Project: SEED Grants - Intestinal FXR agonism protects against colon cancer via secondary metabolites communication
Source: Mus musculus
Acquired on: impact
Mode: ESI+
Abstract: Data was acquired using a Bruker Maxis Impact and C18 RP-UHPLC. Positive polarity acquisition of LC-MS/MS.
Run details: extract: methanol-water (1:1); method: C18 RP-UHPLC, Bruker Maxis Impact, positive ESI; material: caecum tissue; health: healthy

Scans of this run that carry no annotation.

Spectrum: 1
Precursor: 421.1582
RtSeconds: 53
x: [84.035,106.065,113.073,116.071,131.051,132.082,144.079,145.088,146.060,146.125,147.063,152.073,152.095,159.086,160.073,166.053,170.064,180.065,185.033,188.071,188.105,189.074,191.125,193.102,198.079,204.064,205.099,208.071,216.057,216.086,222.074,223.075,231.169,241.104,248.072,264.102]
RelativeIntensity: [15,19,15,18,20,18,36,18,140,15,22,66,16,24,74,14,19,17,16,378,27,61,14,16,37,113,51,17,15,58,999,111,15,14,14,15]

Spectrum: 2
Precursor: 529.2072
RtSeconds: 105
x: [130.108,191.034,199.060,210.136,217.130,217.930,218.147,232.109,233.113,234.036,235.082,249.035,250.122,251.123,252.127,255.102,263.162,269.083,269.115,269.144,276.099,277.097,287.038,313.037,315.165,333.018,341.011,358.977,363.184,365.104,403.180,404.015,412.017,418.894,427.132,509.841]
RelativeIntensity: [48,25,24,36,26,30,26,999,197,27,44,27,380,58,29,27,24,42,31,25,133,41,26,28,34,27,26,26,31,48,24,26,30,31,26,27]

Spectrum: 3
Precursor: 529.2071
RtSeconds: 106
x: [113.034,138.059,145.063,166.099,167.067,178.987,182.091,185.054,210.127,218.126,219.155,229.094,232.108,233.113,234.116,238.063,242.047,245.057,248.094,250.118,251.127,254.117,268.018,276.098,280.062,315.206,325.149,342.972,347.014,354.973,361.039,365.999,372.855,449.115,499.929,527.212]
RelativeIntensity: [19,22,20,23,23,30,21,23,19,27,20,21,999,183,25,20,19,19,29,335,52,28,23,130,29,23,20,20,23,19,22,27,21,20,23,23]

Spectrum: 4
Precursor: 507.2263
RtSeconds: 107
x: [110.097,134.095,138.004,174.110,175.036,197.059,210.126,211.134,219.063,223.154,232.106,235.027,236.090,238.906,254.115,254.190,255.121,317.054,318.022,323.955,325.973,354.178,358.935,362.163,396.095,403.119]
RelativeIntensity: [61,53,58,68,117,62,315,158,49,63,76,51,67,56,999,72,175,61,51,68,58,53,64,55,51,63]

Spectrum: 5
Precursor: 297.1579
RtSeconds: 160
x: [91.054,98.095,120.081,122.099,132.077,139.045,149.065,151.044,153.100,159.103,160.075,165.045,173.102,186.917,187.113,188.093,195.052,195.146,203.116,206.098,209.037,210.112,212.043,215.116,216.112,226.119,232.129,239.130,240.137,241.144,249.187,252.142,254.112,270.018,282.102,297.159]
RelativeIntensity: [81,36,45,42,56,44,35,57,35,36,42,38,36,35,43,43,41,41,45,38,42,60,42,38,38,118,41,38,103,54,36,109,69,35,45,999]

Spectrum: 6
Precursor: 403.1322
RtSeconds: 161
x: [109.100,112.076,122.067,128.070,136.109,137.095,140.070,141.075,146.059,151.050,154.123,156.097,164.108,165.092,175.147,182.117,183.120,187.070,195.071,200.128,208.057,211.084,214.059,222.029,222.120,228.106,247.107,253.130,264.024,268.145,291.159,292.064,338.025,359.140,401.201,403.131]
RelativeIntensity: [13,41,12,13,14,141,266,23,15,13,110,11,52,13,13,999,63,12,11,12,16,11,12,23,13,13,11,15,11,11,17,64,13,14,11,225]

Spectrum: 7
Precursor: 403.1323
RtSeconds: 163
x: [81.047,93.071,96.050,112.076,129.103,132.080,137.095,138.098,140.070,154.122,159.089,162.096,164.071,164.106,165.092,182.117,183.119,193.135,197.133,204.013,208.056,209.111,214.117,222.020,229.100,230.082,259.115,272.135,292.066,297.078,339.142,343.171,357.138,359.146,360.158,403.132]
RelativeIntensity: [21,24,20,45,34,20,164,22,468,165,56,33,26,111,41,999,89,24,24,21,22,24,20,20,20,21,21,22,62,19,25,25,23,24,24,310]

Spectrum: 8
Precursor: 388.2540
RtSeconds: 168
x: [86.097,125.072,128.069,128.109,132.101,136.084,139.051,140.106,164.070,164.106,173.129,173.196,174.132,182.074,183.094,183.114,189.124,201.124,203.076,206.055,206.128,216.096,222.130,228.120,233.097,235.155,236.047,237.083,238.143,256.093,257.055,284.133,288.169,310.159,372.177,386.179]
RelativeIntensity: [126,74,135,90,136,113,78,80,182,79,999,77,187,85,77,79,139,182,93,136,94,107,80,105,99,102,83,87,269,90,76,79,83,94,95,117]

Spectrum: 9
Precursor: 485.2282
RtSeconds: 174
x: [110.068,132.045,138.060,156.072,167.085,171.146,180.107,181.103,182.117,196.132,218.116,221.130,226.081,239.083,244.130,291.057,294.148,295.080,295.157,296.160,301.119,316.171,317.185,322.138,329.188,349.184,350.196,351.206,363.207,364.216,377.060,382.092,395.667,423.227,424.235,433.141]
RelativeIntensity: [101,129,101,125,122,106,676,231,319,94,103,97,92,92,294,97,226,99,130,242,159,218,200,104,132,117,160,262,121,94,163,92,98,999,300,94]

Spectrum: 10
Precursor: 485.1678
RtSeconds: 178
x: [122.096,136.077,180.101,181.110,182.117,186.127,225.117,242.115,244.129,245.161,254.076,257.165,271.182,294.150,295.157,296.163,298.146,299.173,305.189,307.199,316.174,317.185,329.190,350.196,351.199,363.206,364.209,405.224,408.201,409.203,421.216,422.212,423.228,424.231,439.224,467.216]
RelativeIntensity: [58,39,273,109,119,45,47,41,140,48,225,59,45,239,352,142,101,39,40,42,126,150,38,109,56,208,86,70,192,60,44,63,999,169,125,55]

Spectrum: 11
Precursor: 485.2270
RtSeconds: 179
x: [180.101,181.106,182.118,184.105,212.105,235.112,244.132,245.130,257.159,261.128,266.082,280.130,290.177,294.148,295.156,296.162,298.140,305.183,307.191,316.178,317.187,329.187,335.166,349.188,350.198,360.186,363.207,364.212,405.226,408.203,421.216,423.227,424.232,449.212,467.217,468.225]
RelativeIntensity: [181,145,125,43,44,43,102,48,49,44,44,48,44,202,334,70,94,61,44,133,189,69,52,45,174,59,202,47,74,142,59,999,291,49,147,63]

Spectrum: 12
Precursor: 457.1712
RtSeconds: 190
x: [109.038,110.072,212.110,228.124,240.102,241.138,254.115,257.128,258.111,258.131,259.141,267.112,268.118,269.125,281.127,283.136,285.119,286.128,292.144,300.121,303.135,306.160,307.162,309.122,313.114,314.124,327.134,328.138,335.149,349.172,350.159,351.182,352.166,377.157,378.140,395.175]
RelativeIntensity: [72,74,143,69,119,76,88,617,100,108,76,110,72,100,233,93,203,104,132,317,227,69,94,143,81,76,999,284,167,86,93,71,84,114,76,239]

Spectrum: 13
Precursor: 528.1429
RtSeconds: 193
x: [102.090,111.041,143.085,152.071,156.083,157.104,162.076,170.059,174.116,175.114,200.144,227.050,227.142,241.100,250.121,259.146,267.110,297.123,304.101,312.113,316.117,348.084,349.093,374.064,376.069,376.218,390.040,393.103,393.149,408.054,409.051,410.051,411.055,525.288,526.293,526.357]
RelativeIntensity: [56,39,40,55,38,41,74,40,36,48,42,52,37,40,38,49,39,38,38,49,38,128,126,183,44,35,61,45,39,258,81,57,36,999,461,38]

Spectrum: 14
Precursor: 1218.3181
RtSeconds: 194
x: [219.089,377.038,390.046,391.050,392.048,408.052,409.058,534.092,535.084,536.098,552.098,553.096,570.093,571.101,714.147,715.160,716.144,840.177,841.186,876.208,877.202,878.205,879.194,937.511,1038.250,1039.274,1040.205,1040.273,1056.263,1057.275,1058.282,1080.287,1200.318,1201.309,1202.335,1218.319]
RelativeIntensity: [51,54,395,112,51,393,96,89,56,46,336,114,46,51,999,203,111,90,50,654,375,186,79,50,263,125,52,51,297,117,48,46,112,98,46,906]

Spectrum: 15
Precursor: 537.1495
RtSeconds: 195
x: [85.028,116.069,120.078,127.039,140.071,145.051,158.081,166.083,167.068,185.087,189.089,203.114,218.083,219.065,240.120,255.067,260.092,265.093,296.162,318.071,326.145,348.085,349.090,351.086,365.105,374.065,375.064,390.040,391.056,408.052,409.054,410.056,420.443,429.144,441.088,494.901]
RelativeIntensity: [38,40,29,56,28,38,33,48,31,46,30,29,30,28,37,37,34,35,30,30,29,649,149,28,49,303,56,189,67,999,222,112,39,29,28,29]

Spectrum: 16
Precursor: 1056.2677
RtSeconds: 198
x: [97.031,99.044,127.037,163.063,165.072,348.083,349.100,374.065,390.044,391.045,408.053,409.055,410.052,464.226,552.094,553.102,554.094,570.115,714.149,715.155,716.170,732.157,733.164,858.192,876.200,877.201,878.211,879.208,894.209,896.227,899.224,1038.258,1039.262,1040.263,1041.256,1056.261]
RelativeIntensity: [18,19,15,22,16,71,15,28,169,23,999,248,43,17,329,93,40,65,383,114,16,72,30,20,337,147,73,22,51,33,15,89,44,25,22,570]

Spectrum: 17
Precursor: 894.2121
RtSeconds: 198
x: [348.087,349.088,374.065,390.044,391.043,408.053,409.057,410.054,552.094,553.099,554.102,570.107,714.148,715.149,732.159,733.161,734.173,735.174,876.201,877.206,894.211]
RelativeIntensity: [147,20,38,93,18,999,206,52,151,36,11,29,51,15,237,69,129,31,19,10,389]

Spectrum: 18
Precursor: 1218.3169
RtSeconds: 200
x: [374.069,390.042,391.045,392.037,408.054,409.058,410.057,534.084,535.087,536.091,552.097,553.095,554.095,570.105,696.136,697.144,714.149,715.151,716.151,717.155,840.180,858.192,859.187,876.200,877.206,878.204,879.202,1038.253,1039.259,1040.253,1041.262,1056.259,1200.297,1201.313,1202.307,1218.319]
RelativeIntensity: [14,267,44,14,98,25,14,242,55,13,237,48,23,19,37,15,999,298,113,22,22,28,17,571,251,82,21,165,84,43,14,16,51,31,18,584]

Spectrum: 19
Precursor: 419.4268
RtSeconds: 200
x: [110.069,110.978,132.076,143.032,153.029,158.993,175.120,177.004,180.110,183.041,191.037,192.046,200.048,201.118,219.018,221.034,223.096,228.143,232.138,234.119,235.104,242.055,246.130,270.161,272.063,317.140,324.194,348.087,349.090,374.065,375.068,390.042,391.048,408.054,411.099,417.218]
RelativeIntensity: [94,95,127,90,159,147,108,131,98,148,354,165,156,82,177,113,84,99,103,83,105,200,109,89,113,83,85,550,208,643,208,999,382,228,91,113]

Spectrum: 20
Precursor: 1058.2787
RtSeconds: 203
x: [97.029,348.086,374.066,390.043,391.047,392.044,408.055,409.061,534.084,535.086,536.090,537.114,552.096,553.099,554.098,570.102,696.138,697.134,714.148,715.150,716.152,717.149,840.176,858.197,876.201,877.203,878.206,879.214,896.224,1038.253,1039.255,1056.259,1058.276]
RelativeIntensity: [12,25,26,455,89,29,140,32,286,78,36,11,255,97,26,15,52,17,999,300,113,22,16,23,326,144,42,11,18,18,13,157,405]

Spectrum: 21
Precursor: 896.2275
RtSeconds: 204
x: [109.028,110.074,126.055,129.102,169.096,197.089,205.099,348.085,364.222,374.063,390.002,390.045,391.049,392.038,408.053,409.053,410.053,411.064,536.095,552.099,553.097,554.090,571.109,593.216,607.617,714.153,715.153,716.152,732.157,734.174,734.362,735.176,736.198,876.200,894.208,896.227]
RelativeIntensity: [22,28,18,31,20,20,18,219,17,112,26,297,73,36,999,211,113,30,18,364,58,31,38,20,18,86,47,22,30,268,17,97,49,26,143,386]

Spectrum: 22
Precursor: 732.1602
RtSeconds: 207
x: [348.087,349.090,350.099,374.065,375.066,376.077,390.043,391.049,392.041,408.053,409.057,410.056,552.101,553.096,714.145,732.159]
RelativeIntensity: [350,68,14,120,30,12,157,17,14,999,233,66,48,27,19,277]

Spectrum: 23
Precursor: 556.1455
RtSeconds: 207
x: [126.105,158.097,173.132,177.101,205.107,215.143,227.120,228.150,241.088,244.111,247.106,273.083,277.122,283.146,285.145,292.091,295.149,301.151,348.087,349.091,350.118,354.132,374.069,375.068,376.083,390.042,392.075,393.082,394.080,396.081,408.061,409.051,485.157,517.193,536.333,556.146]
RelativeIntensity: [16,19,17,21,24,15,22,17,16,18,21,19,16,20,15,20,17,18,559,175,15,17,245,45,26,40,999,232,35,17,16,24,19,15,16,478]

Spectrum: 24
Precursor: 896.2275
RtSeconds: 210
x: [303.090,348.085,351.084,374.070,375.074,384.082,390.043,391.044,392.040,408.054,408.118,409.059,534.085,535.087,536.089,552.096,553.098,554.103,570.109,571.106,572.110,696.137,697.134,714.150,714.297,715.153,716.153,717.145,734.182,876.198,876.246,877.213,878.214,894.212,896.227]
RelativeIntensity: [12,48,10,30,16,11,909,239,63,294,11,66,432,97,34,482,125,53,51,11,10,45,24,999,13,383,136,35,10,23,13,18,14,148,517]

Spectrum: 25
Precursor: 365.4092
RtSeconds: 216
x: [98.975,120.024,120.081,132.042,132.091,138.035,144.981,147.027,158.996,161.027,164.028,170.995,174.095,177.010,177.140,182.031,184.105,191.040,207.145,208.026,210.984,213.037,219.014,226.087,235.142,236.144,259.100,260.102,278.134,279.092,280.115,307.144,347.093,348.082,348.213,349.091]
RelativeIntensity: [221,131,133,189,129,136,124,154,258,151,151,171,140,177,141,236,158,132,154,126,160,154,162,131,332,207,190,149,162,142,126,160,124,999,123,195]

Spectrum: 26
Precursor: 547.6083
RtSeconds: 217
x: [84.080,86.098,119.048,130.090,138.091,156.080,175.111,191.149,195.132,201.128,214.145,228.137,243.015,245.128,256.132,257.031,272.089,321.048,323.159,325.068,338.707,349.141,366.262,381.232,383.200,390.044,391.043,393.055,400.203,423.088,455.100,467.270,468.218,491.207,521.177,525.265]
RelativeIntensity: [85,95,116,87,99,138,106,88,125,118,84,124,103,120,100,84,84,91,91,97,84,104,89,84,132,999,234,88,84,144,117,84,90,106,102,87]

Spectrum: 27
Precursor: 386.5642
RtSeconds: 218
x: [98.979,113.109,116.984,126.058,133.067,147.044,177.003,191.122,197.037,201.122,212.125,218.077,221.041,223.140,225.112,239.043,247.170,263.066,265.045,265.081,269.121,280.071,284.157,291.061,306.053,307.056,320.207,335.059,341.105,349.077,350.161,353.067,367.081,367.139,368.083,374.066]
RelativeIntensity: [607,343,361,352,389,447,364,326,830,581,450,487,366,352,326,821,384,999,435,467,343,341,369,484,427,661,349,613,524,498,384,349,813,349,338,538]

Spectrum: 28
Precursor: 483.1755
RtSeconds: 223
x: [107.048,122.062,136.084,156.077,161.090,169.100,235.117,239.122,244.120,245.126,248.112,255.113,256.177,257.125,258.136,259.146,262.128,285.123,286.130,287.135,303.132,304.039,304.149,305.146,316.131,318.141,319.153,333.165,361.151,362.160,393.181,394.180,403.165,438.289,465.170,466.216]
RelativeIntensity: [130,155,114,137,137,93,104,127,381,209,111,150,159,999,364,118,103,120,626,139,462,123,271,199,102,137,110,144,575,186,549,165,124,140,108,93]

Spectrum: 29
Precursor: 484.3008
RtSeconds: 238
x: [110.072,112.077,135.115,140.070,156.077,159.114,164.112,171.115,173.136,174.057,175.115,178.085,193.123,203.146,219.138,220.101,220.134,220.181,221.140,228.138,237.126,237.159,269.153,287.114,292.117,363.656,388.287,389.288,410.269,438.299,439.302,466.291,470.288,477.139,482.291,484.304]
RelativeIntensity: [264,76,73,77,168,83,79,94,80,76,96,117,91,104,77,78,233,120,128,73,76,115,90,83,81,78,158,85,84,80,101,253,115,111,333,999]

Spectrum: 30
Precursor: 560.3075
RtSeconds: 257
x: [86.098,98.097,102.093,105.070,113.109,130.068,141.139,146.094,149.101,160.090,171.104,176.089,182.065,208.033,210.112,212.042,225.156,252.190,260.159,274.116,277.178,303.058,329.063,348.161,380.912,388.285,412.220,413.702,425.122,450.298,473.339,478.110,512.290,543.324,558.285,560.305]
RelativeIntensity: [56,50,58,61,53,53,51,49,58,55,49,69,51,49,50,51,53,56,54,54,63,52,56,51,49,111,77,50,55,102,55,49,67,61,59,999]

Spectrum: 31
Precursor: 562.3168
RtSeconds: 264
x: [115.087,137.060,165.097,201.083,201.166,224.118,235.118,241.157,258.119,267.168,269.198,272.123,326.102,327.172,339.002,368.148,376.832,382.268,395.286,409.235,412.288,445.236,462.205,486.285,498.324,500.322,514.318,516.311,525.162,527.319,529.330,544.306,546.215,546.325,559.323,562.316]
RelativeIntensity: [136,98,71,92,118,91,69,72,71,66,66,98,75,68,74,80,82,72,82,74,118,94,77,110,82,72,67,82,72,92,84,143,69,179,141,999]

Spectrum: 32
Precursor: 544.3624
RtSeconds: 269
x: [123.046,143.079,181.103,185.106,185.132,194.124,199.118,202.152,205.126,231.079,243.137,310.112,317.215,327.123,331.083,332.079,356.262,385.203,390.041,427.190,442.699,445.237,461.235,463.220,464.350,466.354,480.349,481.347,492.234,498.351,526.348,527.354,528.306,541.344,542.342,544.360]
RelativeIntensity: [67,52,62,84,60,54,54,58,60,62,70,90,58,66,75,84,82,55,99,54,55,60,71,73,69,57,190,68,55,90,312,109,65,119,301,999]

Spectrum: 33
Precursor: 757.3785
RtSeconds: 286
x: [187.146,210.129,252.135,268.132,269.137,270.147,279.127,280.133,281.135,301.154,302.159,303.169,343.164,344.172,345.178,355.252,395.234,396.232,403.201,405.216,445.210,446.216,467.249,468.244,469.257,470.254,568.267,570.295,571.299,591.319,593.333,594.337,614.286,630.277,632.295,633.299]
RelativeIntensity: [44,51,52,999,262,208,55,424,70,429,113,201,517,424,96,105,154,108,103,48,61,52,57,110,137,85,56,139,103,109,364,101,51,47,77,88]

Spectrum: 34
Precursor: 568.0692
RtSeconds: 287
x: [136.076,180.099,182.083,358.071,359.074,360.078,365.054,374.068,390.044,391.043,417.241,429.233,471.303,512.079,524.083,566.363,568.068]
RelativeIntensity: [13,12,14,999,271,30,12,20,81,32,18,13,16,12,12,10,802]

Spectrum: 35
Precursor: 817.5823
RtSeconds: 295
x: [120.083,129.103,136.077,189.090,200.141,217.080,243.132,258.117,271.172,307.249,323.238,325.257,331.195,335.234,336.243,337.250,353.246,354.254,355.261,356.266,357.266,369.237,370.246,371.260,372.262,373.270,374.273,387.252,389.266,390.273,391.279,407.277,408.279,411.206,429.260,780.889]
RelativeIntensity: [74,120,143,88,74,75,82,71,124,79,107,71,85,102,105,214,999,275,938,145,94,79,166,662,175,506,270,103,645,174,77,395,207,76,120,71]

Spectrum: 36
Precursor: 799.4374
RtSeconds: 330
x: [129.101,309.260,327.276,337.255,355.265,356.271,373.273,374.280,391.285,392.285,409.161,409.231,410.167,411.162,411.255,413.265,414.265,442.382,523.293]
RelativeIntensity: [11,13,22,10,35,14,46,12,31,11,999,21,265,37,18,354,16,18,12]

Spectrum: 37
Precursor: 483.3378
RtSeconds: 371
x: [111.118,128.064,137.068,147.115,149.098,159.113,161.137,163.121,177.111,197.117,199.141,201.155,209.003,221.146,244.113,247.952,250.148,256.101,262.149,263.125,273.187,288.989,289.074,333.211,335.218,343.972,344.148,347.165,388.130,398.033,419.315,421.247,426.315,451.707,465.302,481.326]
RelativeIntensity: [161,228,207,180,615,154,195,163,161,538,166,187,168,166,180,176,182,206,151,159,296,166,207,195,173,152,195,154,158,207,255,161,156,224,269,999]

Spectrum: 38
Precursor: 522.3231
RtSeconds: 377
x: [107.048,127.109,136.077,147.112,158.102,167.108,176.137,177.132,197.040,199.146,203.110,223.009,237.157,250.116,291.233,296.295,298.201,301.210,310.151,331.000,335.242,343.147,349.183,385.299,387.986,388.283,425.326,460.316,480.246,483.322,487.282,494.391,504.308,505.304,519.299,522.319]
RelativeIntensity: [65,79,73,114,73,66,77,74,65,90,67,80,71,73,70,77,71,69,67,74,79,77,69,65,71,186,85,65,66,116,141,103,258,76,67,999]

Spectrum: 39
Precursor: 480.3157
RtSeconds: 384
x: [93.067,105.071,107.087,112.074,140.076,147.109,149.099,152.056,159.095,161.091,164.086,199.149,209.179,213.165,218.069,226.058,238.060,254.129,272.116,287.022,303.151,318.249,324.982,337.225,344.396,352.284,361.765,374.191,382.290,418.139,423.285,436.357,444.316,460.335,463.334,480.315]
RelativeIntensity: [72,45,49,50,58,41,79,50,42,43,54,45,50,50,57,57,43,47,60,54,41,58,46,67,44,44,43,53,62,50,46,48,45,47,52,999]

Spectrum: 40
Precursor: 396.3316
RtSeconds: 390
x: [85.098,94.073,114.058,116.989,122.112,133.088,149.015,154.067,174.969,177.121,178.124,189.164,193.960,203.138,203.179,237.035,239.148,265.118,272.195,276.234,282.192,296.221,296.258,296.294,297.300,315.324,319.177,322.314,331.262,335.185,339.172,343.134,349.287,354.196,362.308,394.298]
RelativeIntensity: [61,64,64,51,57,201,57,70,69,50,57,51,78,56,60,56,141,57,49,52,61,60,56,999,100,75,56,93,50,177,56,71,58,80,62,71]
